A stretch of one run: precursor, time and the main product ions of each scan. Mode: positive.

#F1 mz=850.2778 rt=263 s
527.1575;1.000
177.0548;0.367
345.0950;0.160
850.2766;0.090
109.0325;0.087
303.0848;0.086

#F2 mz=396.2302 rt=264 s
315.1703;1.000
364.2086;0.364
364.1877;0.298
378.2143;0.236
332.2183;0.126
189.0658;0.119
147.0567;0.105
101.0631;0.105
291.2027;0.089
283.1557;0.088

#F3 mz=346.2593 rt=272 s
151.0786;1.000
125.0960;0.455
202.1402;0.385
121.0663;0.298
233.1550;0.276
129.0637;0.257
174.1381;0.239
285.0770;0.229
123.0805;0.201
98.9854;0.112

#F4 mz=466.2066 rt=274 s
297.0735;1.000
329.0972;0.512
329.1152;0.256
205.0462;0.202
251.1039;0.112
147.0448;0.107
431.2563;0.073
171.1167;0.069
107.0890;0.055
162.0724;0.045

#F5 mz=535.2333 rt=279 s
259.1106;1.000
155.0707;0.709
241.0988;0.643
69.0340;0.516
281.0490;0.260
517.2760;0.235
449.2143;0.219
161.0609;0.197
178.0614;0.138
517.2921;0.118

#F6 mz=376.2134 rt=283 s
46.0680;1.000
178.0560;0.748
278.2161;0.748
359.2107;0.709
153.0914;0.694
83.0526;0.545
305.2133;0.522
318.0750;0.400
313.1094;0.397
295.2468;0.386

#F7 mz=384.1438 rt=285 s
264.1006;1.000
191.0849;0.320
236.1025;0.317
246.0863;0.242
158.0546;0.086
91.0531;0.082
193.0918;0.048
105.0336;0.044

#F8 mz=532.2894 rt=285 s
532.2965;1.000
451.2470;0.654
487.3177;0.201
461.2812;0.196
135.1143;0.080
515.3107;0.052
453.2757;0.049
393.2213;0.045

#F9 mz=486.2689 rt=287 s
165.1317;1.000
451.2225;0.831
415.2574;0.697
433.2120;0.407
422.2636;0.402
113.0980;0.312
123.0775;0.244
131.0886;0.224
95.0875;0.191
121.1007;0.161

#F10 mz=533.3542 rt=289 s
469.2832;1.000
533.3558;0.678
248.1515;0.595
308.2203;0.589
515.3283;0.572
213.1535;0.551
452.2508;0.446
515.1829;0.429
498.2860;0.422
412.2266;0.341

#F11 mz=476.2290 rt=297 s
307.0945;1.000
339.1238;0.549
137.0567;0.452
357.1301;0.433
179.0723;0.362
321.1136;0.256
215.0754;0.252
387.2540;0.225
233.0794;0.218
203.0639;0.204

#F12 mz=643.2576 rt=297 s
643.2501;1.000
281.0987;0.130
367.1366;0.107
385.1458;0.085
539.2006;0.060
471.1807;0.037
453.1714;0.037
195.0592;0.030
213.0749;0.025
299.1131;0.022

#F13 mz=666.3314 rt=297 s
666.3351;1.000
351.2137;0.170
155.0640;0.125
345.1499;0.122
259.1166;0.065
46.0709;0.058
363.1549;0.058
241.1065;0.031
165.0908;0.026
109.1040;0.021

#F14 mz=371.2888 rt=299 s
266.9982;1.000
355.0667;0.728
73.0480;0.605
250.9675;0.480
281.0482;0.281
291.1996;0.163
265.0224;0.144
290.2118;0.107
308.2171;0.106
248.9890;0.081

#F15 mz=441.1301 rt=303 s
397.1398;1.000
441.1297;0.522
349.1146;0.278
348.1153;0.240
384.1315;0.139
261.0988;0.102
377.1469;0.078
295.0755;0.078
323.1037;0.077
272.0104;0.058

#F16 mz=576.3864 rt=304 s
576.3864;1.000
364.2515;0.115
237.1355;0.108
442.1357;0.084
110.0713;0.084
227.1809;0.076
199.1741;0.057
223.1571;0.045
350.2273;0.038
179.0336;0.027

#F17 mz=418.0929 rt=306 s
181.0479;1.000
418.0968;0.229
238.0523;0.207
365.2379;0.153
401.2147;0.096
205.0200;0.087
400.2437;0.077
264.0365;0.062
400.2787;0.051
400.0818;0.051

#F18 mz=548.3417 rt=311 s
344.1790;1.000
270.1790;0.886
72.0826;0.877
340.2132;0.663
495.2908;0.600
470.2627;0.584
86.0981;0.583
449.2791;0.571
158.0873;0.565
185.1689;0.489

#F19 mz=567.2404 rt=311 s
567.2337;1.000
558.7961;0.038
437.2608;0.037
239.1555;0.016
437.2815;0.015
72.0833;0.012
95.0883;0.010
297.1818;0.006
295.1594;0.006

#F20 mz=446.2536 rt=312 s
393.2393;1.000
385.0935;0.742
149.0305;0.616
167.0704;0.489
60.0821;0.391
147.0730;0.306
429.1192;0.261
44.0520;0.251
342.0223;0.233
147.1150;0.153

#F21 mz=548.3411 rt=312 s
513.2853;1.000
326.1704;0.930
72.0829;0.906
115.0837;0.710
540.3194;0.684
407.2716;0.594
245.1126;0.576
513.2461;0.333
86.0941;0.307
312.1666;0.260

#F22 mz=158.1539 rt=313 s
158.1509;1.000
102.0888;0.678
41.0414;0.500
46.0299;0.300
57.0719;0.285
57.9371;0.028
54.0099;0.027

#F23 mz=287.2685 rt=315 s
225.1848;1.000
46.0686;0.403
242.2249;0.116
242.2121;0.077
189.1581;0.068
55.0579;0.055

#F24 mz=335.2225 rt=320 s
282.0512;1.000
157.0960;0.829
237.1098;0.815
91.0617;0.379
143.0819;0.317
109.1025;0.277
121.1038;0.146
91.0523;0.126

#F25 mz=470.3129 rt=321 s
435.2603;1.000
239.1411;0.741
435.2883;0.500
59.0525;0.184

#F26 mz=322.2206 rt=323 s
187.0950;1.000
99.0441;0.444
143.0739;0.384
115.0760;0.383
111.0421;0.376
83.0513;0.228
155.0685;0.222
55.0579;0.198
101.0625;0.143
145.1259;0.129

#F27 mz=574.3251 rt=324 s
566.3083;1.000
565.7891;0.333
479.2824;0.307
565.8243;0.222
171.1146;0.183
149.0295;0.057

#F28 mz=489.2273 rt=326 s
105.0701;1.000
119.0490;0.130
249.1112;0.111
489.2271;0.062

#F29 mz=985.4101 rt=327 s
406.1517;1.000
599.2371;0.615
346.1245;0.338
406.6521;0.275
599.7330;0.190
286.0968;0.164
226.0674;0.056
792.3431;0.050

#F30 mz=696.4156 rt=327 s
292.2257;1.000
310.2357;0.646
275.1955;0.246
293.2062;0.127
257.1907;0.106
409.1552;0.098
410.1627;0.075
239.1798;0.047
173.1324;0.047
274.2142;0.043

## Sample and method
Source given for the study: unidentified soil organisms
MS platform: TripleTOF 5600
Sample: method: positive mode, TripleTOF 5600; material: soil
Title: Nitrogen deposition soil samples
